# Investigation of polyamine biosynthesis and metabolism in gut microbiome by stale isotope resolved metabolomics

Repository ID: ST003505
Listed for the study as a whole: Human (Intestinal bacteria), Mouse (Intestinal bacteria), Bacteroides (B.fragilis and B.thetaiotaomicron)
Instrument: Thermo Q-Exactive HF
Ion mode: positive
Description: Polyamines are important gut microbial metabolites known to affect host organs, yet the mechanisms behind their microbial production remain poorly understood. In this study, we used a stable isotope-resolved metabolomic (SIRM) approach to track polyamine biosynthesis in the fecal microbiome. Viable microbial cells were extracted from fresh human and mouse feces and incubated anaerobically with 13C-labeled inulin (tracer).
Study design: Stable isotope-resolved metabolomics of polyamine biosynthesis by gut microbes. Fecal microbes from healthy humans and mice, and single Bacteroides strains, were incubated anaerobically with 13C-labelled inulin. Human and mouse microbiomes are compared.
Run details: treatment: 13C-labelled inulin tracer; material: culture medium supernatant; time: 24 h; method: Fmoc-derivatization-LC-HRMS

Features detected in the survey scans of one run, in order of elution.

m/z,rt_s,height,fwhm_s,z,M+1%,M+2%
124.0869,665,8.6e5,31,1,7,-
114.0915,666,2.2e6,3,-,-,-
101.0600,668,2.6e6,8,-,-,-
88.1125,669,2.7e6,6,-,-,-
136.0213,669,1.2e6,44,-,-,-
130.1989,669,1.1e6,4,-,-,-
223.0960,669,4.8e5,7,-,-,-
149.0167,670,5.5e5,2,-,-,-
131.1566,671,1.3e6,2,-,-,-
121.0284,671,1.2e6,3,-,-,-
130.1184,671,1.0e6,2,-,-,-
102.1280,671,2.9e6,18,-,-,-
101.0600,671,2.5e6,3,-,-,-
89.0601,671,1.7e6,12,-,-,-
131.1559,671,1.6e6,3,-,-,-
273.1844,672,7.2e5,8,1,23,-
303.1801,672,5.8e5,7,-,-,-
302.1437,673,1.7e6,11,-,-,-
579.2917,673,5.8e5,8,-,-,-
88.1125,673,2.7e6,4,-,-,-
101.0599,674,2.3e6,2,-,-,-
121.0284,674,2.2e6,6,-,-,-
149.0172,674,1.1e6,4,-,-,-
317.1143,674,6.2e5,9,-,-,-
130.1540,675,3.1e6,5,-,-,-
99.5125,677,6.3e5,12,-,-,-
80.0500,677,1.5e6,6,1,11,-
130.1185,677,1.1e6,4,1,7,-
131.1566,678,1.1e6,2,-,-,-
130.1988,679,1.2e6,4,1,10,-
130.1194,681,1.2e6,3,1,10,-
101.0600,681,2.3e6,5,-,-,-
114.0914,681,2.0e6,6,-,-,-
99.0807,682,2.8e6,4,-,-,-
89.0601,682,1.4e6,13,-,-,-
130.1700,682,7.0e5,3,-,-,-
130.1466,682,5.5e5,3,-,-,-
130.1989,683,1.2e6,3,-,-,-
130.1186,683,1.0e6,2,-,-,-
102.1280,684,2.9e6,2,-,-,-
80.0500,684,1.6e6,3,-,-,-
131.1559,685,1.5e6,3,-,-,-
99.0807,687,2.8e6,4,-,-,-
101.0599,687,2.1e6,4,-,-,-
130.1988,687,1.2e6,5,1,10,-
131.1559,688,1.5e6,3,-,-,-
88.1126,689,3.0e6,2,-,-,-
130.1187,689,1.2e6,4,-,-,-
99.5125,689,5.2e5,17,-,-,-
99.0807,690,2.6e6,4,-,-,-
79.0548,690,5.7e5,22,-,-,-
131.1560,690,1.6e6,3,-,-,-
80.0500,691,1.5e6,4,-,-,-
102.1280,691,3.1e6,2,-,-,-
130.1988,691,1.2e6,3,-,-,-
130.1184,692,1.1e6,2,-,-,-
102.1279,693,3.2e6,3,-,-,-
88.1125,693,3.0e6,5,1,7,-
89.0601,694,1.1e6,32,-,-,-
114.0914,696,1.9e6,6,-,-,-
80.0500,696,1.5e6,4,-,-,-
91.0393,697,5.2e5,19,-,-,-
88.1125,697,3.1e6,4,-,-,-
130.1990,697,1.2e6,6,-,-,-
130.1183,698,1.1e6,2,-,-,-
80.0500,698,1.4e6,5,-,-,-
130.1191,700,1.2e6,3,-,-,-
102.1279,700,3.1e6,6,-,-,-
114.0914,700,1.9e6,11,-,-,-
81.0704,700,7.5e5,23,-,-,-
130.1988,701,1.3e6,4,-,-,-
130.1186,702,1.2e6,2,-,-,-
102.1280,705,2.9e6,2,-,-,-
130.1991,706,1.3e6,4,1,11,-
130.1182,706,1.0e6,2,-,-,-
102.1279,707,3.2e6,3,-,-,-
80.0500,709,1.5e6,9,-,-,-
99.0807,709,1.8e6,8,-,-,-
131.1563,711,1.4e6,1,-,-,-
130.1990,711,1.3e6,5,-,-,-
130.1180,711,1.2e6,2,-,-,-
114.0915,712,1.5e6,7,-,-,-
130.1197,712,1.3e6,2,-,-,-
107.0493,713,2.6e6,7,-,-,-
130.1987,713,1.3e6,3,1,10,-
101.0600,713,1.2e6,2,-,-,-
100.0759,713,5.1e5,103,-,-,-
130.1185,714,1.2e6,2,1,10,-
131.1560,716,1.6e6,3,-,-,-
88.1125,717,3.1e6,6,-,-,-
114.0915,718,1.6e6,4,-,-,-
80.0500,719,1.5e6,9,-,-,-
131.1560,719,1.8e6,6,-,-,-
80.0500,721,1.5e6,1,-,-,-
107.0493,722,2.0e6,2,-,-,-
80.0500,722,1.4e6,3,-,-,-
107.0493,723,2.1e6,2,-,-,-
130.1201,725,1.2e6,2,-,-,-
130.1989,725,1.3e6,4,-,-,-
130.1987,730,1.3e6,5,1,9,-
130.1185,731,1.2e6,2,-,-,-
80.0500,731,1.6e6,14,-,-,-
130.1491,732,4.8e5,2,-,-,-
130.1692,734,6.3e5,1,-,-,-
130.1192,734,1.4e6,8,-,-,-
99.0807,735,1.2e6,20,-,-,-
107.0493,736,1.7e6,17,-,-,-
130.1978,736,1.2e6,5,-,-,-
319.2836,738,5.1e5,9,1,23,-
130.1990,739,1.3e6,3,-,-,-
130.1182,740,1.2e6,1,-,-,-
275.2575,740,6.9e5,8,-,-,-
130.1209,741,1.0e6,2,-,-,-
130.1995,742,1.3e6,2,-,-,-
80.0500,742,1.4e6,2,-,-,-
130.1189,743,1.3e6,3,-,-,-
130.1979,746,1.3e6,5,-,-,-
130.1193,746,1.4e6,3,1,6,-
130.1200,747,1.4e6,3,1,6,-
114.0914,747,1.3e6,19,-,-,-
131.1560,748,1.7e6,8,-,-,-
130.1993,748,1.3e6,2,-,-,-
80.0500,749,1.5e6,15,-,-,-
130.1978,750,1.2e6,3,-,-,-
130.1187,751,1.3e6,3,-,-,-
131.1560,753,1.7e6,4,-,-,-
88.1125,753,3.2e6,9,-,-,-
130.1990,753,1.2e6,4,-,-,-
130.1199,755,1.4e6,2,1,11,-
130.1479,755,5.9e5,5,-,-,-
107.0493,755,1.4e6,11,-,-,-
130.1188,756,1.5e6,2,-,-,-
131.1560,757,1.8e6,3,-,-,-
131.1559,759,1.8e6,8,-,-,-
80.0500,761,1.4e6,12,-,-,-
130.1660,764,2.2e6,1,-,-,-
130.1199,764,1.5e6,5,-,-,-
130.1988,765,1.4e6,7,-,-,-
130.1196,768,1.3e6,5,-,-,-
482.4041,768,5.5e5,11,-,-,-
114.0915,769,1.3e6,54,-,-,-
438.3780,770,6.7e5,12,-,-,-
130.1981,772,1.4e6,3,-,-,-
131.1560,774,1.9e6,4,-,-,-
130.1990,776,1.3e6,4,-,-,-
100.0759,780,5.3e5,61,-,-,-
80.0500,780,1.5e6,21,-,-,-
131.1560,782,1.9e6,9,-,-,-
130.1981,782,1.2e6,3,-,-,-
107.0493,783,1.3e6,127,-,-,-
101.0600,784,6.7e5,48,-,-,-
130.1661,784,2.3e6,1,-,-,-
130.1987,785,1.4e6,4,1,9,-
130.2002,788,7.4e5,2,-,-,-
131.1560,791,1.9e6,6,-,-,-
130.1202,793,1.1e6,3,-,-,-
80.0500,796,1.4e6,7,-,-,-
130.1985,801,1.4e6,5,1,10,-
130.1477,801,6.1e5,2,-,-,-
131.1560,803,1.7e6,2,-,-,-
88.1125,803,3.2e6,2,-,-,-
80.0500,804,1.4e6,7,-,-,-
130.1176,807,8.0e5,1,-,-,-
80.0500,807,1.5e6,4,-,-,-
131.1560,808,1.8e6,5,-,-,-
130.1181,808,1.1e6,2,-,-,-
130.1970,809,6.6e5,2,-,-,-
130.1978,815,1.1e6,2,-,-,-
130.1989,817,1.4e6,9,-,-,-
130.1664,818,2.0e6,3,-,-,-
80.0500,818,1.4e6,13,-,-,-
130.1999,819,1.2e6,2,1,11,-
131.1565,820,1.7e6,3,-,-,-
101.0600,821,6.4e5,8,-,-,-
130.1179,821,9.9e5,2,-,-,-
130.1194,822,1.5e6,2,1,10,-
131.1559,823,1.9e6,5,-,-,-
114.0915,823,1.2e6,6,-,-,-
130.1988,826,1.4e6,4,-,-,-
130.1184,826,1.4e6,2,-,-,-
131.1672,827,5.8e5,5,-,-,-
101.0712,827,7.0e5,118,-,-,-
131.1560,828,2.0e6,4,-,-,-
391.2833,828,1.2e6,21,-,-,-
80.0500,830,1.4e6,18,-,-,-
101.0600,831,5.2e5,10,-,-,-
114.0915,833,1.2e6,17,-,-,-
130.1979,836,1.2e6,2,-,-,-
130.1674,836,1.2e6,1,-,-,-
371.1002,839,5.9e5,11,-,-,-
131.1560,841,1.9e6,4,-,-,-
80.0500,841,1.3e6,2,-,-,-
101.0600,842,5.7e5,60,-,-,-
80.0500,843,1.1e6,2,-,-,-
130.1186,844,1.3e6,3,-,-,-
130.1206,847,9.5e5,1,-,-,-
80.0500,850,1.2e6,3,-,-,-
130.1986,852,1.5e6,8,-,-,-
80.0500,853,1.2e6,2,1,13,-
130.1183,853,1.3e6,2,1,4,-
80.0500,855,1.5e6,2,-,-,-
114.0915,855,1.2e6,68,-,-,-
131.1560,855,1.9e6,9,-,-,-
131.1559,858,1.8e6,3,-,-,-
130.1696,860,5.6e5,3,-,-,-
80.0500,861,1.4e6,5,-,-,-
130.1986,862,1.4e6,4,-,-,-
130.1993,865,1.4e6,1,-,-,-
88.1125,867,3.1e6,2,-,-,-
80.0500,867,1.4e6,4,-,-,-
131.1560,869,1.8e6,2,-,-,-
88.1126,869,2.9e6,2,-,-,-
88.1126,871,3.1e6,2,-,-,-
80.0500,871,1.2e6,1,-,-,-
131.1560,872,1.9e6,5,-,-,-
130.1198,873,1.3e6,6,1,10,-
130.1990,875,1.4e6,7,-,-,-
130.1180,875,1.0e6,2,-,-,-
101.0712,876,1.3e6,86,-,-,-
128.1433,876,1.3e6,20,-,-,-
131.1560,877,1.9e6,4,-,-,-
88.1125,881,3.1e6,2,1,6,-
130.1183,881,1.3e6,4,-,-,-
130.1663,881,1.9e6,1,-,-,-
130.1194,882,1.3e6,5,-,-,-
130.1989,883,1.3e6,5,-,-,-
131.1560,884,1.8e6,6,-,-,-
131.1560,888,2.0e6,3,-,-,-
131.1565,890,1.5e6,1,-,-,-
130.1741,891,4.7e5,2,-,-,-
130.1992,891,1.3e6,2,-,-,-
130.1205,891,8.4e5,2,-,-,-
130.1698,894,5.0e5,8,-,-,-
131.1560,895,1.9e6,8,-,-,-
130.1980,896,1.4e6,1,-,-,-
101.0600,896,5.0e5,7,-,-,-
130.1986,900,1.5e6,6,1,9,-
100.0759,901,5.5e5,163,-,-,-
131.1560,903,2.0e6,5,-,-,-
130.1989,907,1.6e6,4,-,-,-
130.1182,907,1.3e6,2,-,-,-
130.1664,909,1.9e6,3,-,-,-
130.1198,909,1.6e6,4,-,-,-
130.1988,910,1.5e6,5,-,-,-
131.1560,912,1.8e6,4,-,-,-
80.0500,912,1.4e6,18,-,-,-
114.0915,912,1.1e6,5,-,-,-
389.3618,915,6.0e5,20,-,-,-
131.1560,916,1.8e6,5,-,-,-
130.1999,917,8.8e5,1,-,-,-
101.0600,917,5.1e5,21,-,-,-
130.1996,920,1.4e6,3,-,-,-
130.1208,920,1.0e6,1,-,-,-
130.1196,921,1.5e6,3,-,-,-
130.1667,922,1.5e6,3,-,-,-
130.1684,923,7.9e5,17,-,-,-
130.1186,923,1.3e6,2,-,-,-
130.2000,927,1.1e6,3,-,-,-
130.1988,928,1.3e6,6,-,-,-
124.0869,930,2.5e6,96,-,-,-
131.1560,931,1.9e6,3,-,-,-
114.0915,931,1.2e6,23,1,11,-
130.1197,932,1.4e6,2,-,-,-
130.1417,933,5.1e5,2,-,-,-
130.1983,933,1.4e6,3,1,10,-
88.1125,934,3.1e6,2,-,-,-
130.1187,935,1.4e6,2,-,-,-
131.1560,940,1.9e6,8,-,-,-
215.1250,940,6.1e5,2,-,-,-
130.1191,943,1.5e6,6,-,-,-
130.1193,946,1.3e6,2,-,-,-
131.1560,948,1.8e6,3,-,-,-
130.1984,948,1.4e6,2,-,-,-
130.1181,949,1.4e6,2,-,-,-
130.1980,950,1.3e6,1,-,-,-
130.1189,951,1.4e6,6,-,-,-
361.3304,951,7.2e5,11,-,-,-
131.1560,952,1.9e6,2,-,-,-
130.1990,952,1.5e6,5,1,9,-
130.1208,952,5.7e5,2,-,-,-
130.1712,954,5.3e5,3,-,-,-
130.1200,955,1.3e6,2,-,-,-
116.1433,956,5.4e5,158,-,-,-
131.1560,957,2.0e6,6,-,-,-
130.1195,963,1.6e6,3,1,10,-
131.1560,968,2.2e6,4,-,-,-
80.0500,969,1.7e6,58,-,-,-
107.0493,969,1.3e6,23,-,-,-
130.1180,970,1.0e6,2,-,-,-
130.1985,970,1.3e6,2,1,11,-
114.0915,972,1.2e6,35,-,-,-
130.1196,973,1.4e6,4,-,-,-
114.0915,973,1.4e6,5,-,-,-
107.0494,975,2.2e6,7,-,-,-
301.1404,976,5.8e5,24,1,12,-
107.0493,977,2.1e6,1,-,-,-
99.5125,978,1.8e6,4,-,-,-
107.0493,979,2.7e6,4,-,-,-
131.1560,980,2.1e6,7,-,-,-
114.0915,981,1.6e6,4,-,-,-
118.0863,984,8.4e5,65,-,-,-
108.5177,984,2.1e6,4,-,-,-
111.0204,985,2.4e6,2,-,-,-
132.1653,985,2.1e6,430,-,-,-
114.0915,985,1.8e6,3,-,-,-
130.1989,985,1.5e6,4,-,-,-
130.1182,986,1.2e6,2,-,-,-
114.0915,986,1.9e6,1,-,-,-
116.9719,986,1.2e6,3,-,-,-
101.0600,987,2.6e6,8,-,-,-
130.1197,987,1.4e6,3,-,-,-
80.0500,987,1.8e6,16,-,-,-
88.5036,988,5.3e5,3,-,-,-
114.0915,988,2.2e6,2,-,-,-
130.1987,988,1.5e6,4,-,-,-
112.0181,990,2.4e6,5,-,-,-
116.9620,990,2.4e6,4,-,-,-
109.5154,990,2.1e6,5,-,-,-
89.0601,990,1.7e6,10,-,-,-
130.1191,990,1.3e6,5,-,-,-
101.0600,990,3.1e6,3,-,-,-
88.0047,990,1.5e6,5,-,-,-
97.0098,990,1.1e6,10,-,-,-
101.0117,990,6.5e5,3,-,-,-
102.5088,990,4.8e5,6,-,-,-
140.9752,991,6.9e5,11,-,-,-
110.5141,991,4.8e5,5,-,-,-
114.0915,991,2.5e6,4,-,-,-
138.9798,991,1.7e6,11,-,-,-
133.9745,991,1.2e6,12,-,-,-
141.9832,991,2.2e6,4,-,-,-
252.9724,991,2.1e6,15,-,-,-
165.9907,991,2.1e6,9,-,-,-
131.1560,991,1.9e6,4,-,-,-
156.9904,991,1.0e6,6,-,-,-
157.9882,991,9.7e5,2,-,-,-
184.0014,991,8.5e5,10,-,-,-
167.9862,991,8.4e5,6,-,-,-
207.0171,991,5.0e5,1,-,-,-
144.9565,992,6.5e5,11,-,-,-
78.9993,992,5.8e5,5,-,-,-
98.9617,992,1.9e6,10,-,-,-
89.0024,992,6.6e5,10,-,-,-
114.9565,992,6.1e5,10,-,-,-
116.9720,992,2.3e6,11,-,-,-
118.9673,992,1.1e6,11,-,-,-
119.9571,992,7.6e5,9,-,-,-
130.1459,992,5.8e5,4,-,-,-
109.5154,993,3.2e6,4,-,-,-
82.5376,993,2.4e6,1,-,-,-
184.9853,993,1.6e6,9,-,-,-
94.0454,993,1.3e6,1,-,-,-
143.9587,993,1.3e6,12,-,-,-
111.5220,993,1.1e6,3,-,-,-
90.5072,993,1.1e6,8,-,-,-
113.0168,993,8.0e5,2,-,-,-
100.9570,993,7.6e5,11,-,-,-
109.0194,993,6.0e5,7,-,-,-
140.9953,993,5.8e5,9,-,-,-
186.9806,993,5.6e5,10,-,-,-
109.5217,993,5.1e5,2,-,-,-
131.1566,993,1.6e6,3,-,-,-
101.5090,993,1.5e6,10,-,-,-
130.1990,993,1.4e6,3,1,9,-
254.9679,993,7.6e5,15,-,-,-
130.1181,994,1.3e6,2,-,-,-
229.9566,994,5.3e5,15,-,-,-
98.0076,994,4.9e5,7,-,-,-
145.9544,994,4.8e5,10,-,-,-
98.0139,994,2.3e6,9,-,-,-
112.0181,994,2.2e6,3,-,-,-
88.5036,994,8.1e5,9,-,-,-
81.0704,994,1.5e6,10,-,-,-
135.9696,994,5.3e5,10,-,-,-
89.0601,995,2.6e6,5,-,-,-
130.1197,995,1.4e6,2,-,-,-
247.1661,995,1.0e6,59,-,-,-
270.9829,995,6.1e5,11,-,-,-
161.9694,995,5.4e5,12,-,-,-
121.1013,995,4.8e5,9,-,-,-
88.0047,995,1.4e6,4,-,-,-
130.1998,995,1.1e6,2,-,-,-
88.1125,996,3.2e6,7,-,-,-
81.0704,996,1.8e6,5,-,-,-
130.1984,996,1.2e6,3,-,-,-
121.1012,996,4.8e5,2,-,-,-
112.9669,997,1.3e6,14,-,-,-
253.9702,997,5.6e5,12,-,-,-
89.0601,997,2.5e6,2,-,-,-
130.1183,997,1.1e6,2,-,-,-
102.0916,997,6.8e5,16,-,-,-
131.1560,998,1.5e6,3,-,-,-
114.0915,998,2.8e6,6,-,-,-
91.0394,998,1.3e6,13,-,-,-
111.0204,999,3.1e6,2,-,-,-
90.5262,999,1.4e6,1,-,-,-
99.5314,999,1.2e6,2,-,-,-
125.9861,999,1.0e6,11,-,-,-
79.0184,999,9.5e5,1,-,-,-
88.0236,999,5.0e5,1,-,-,-
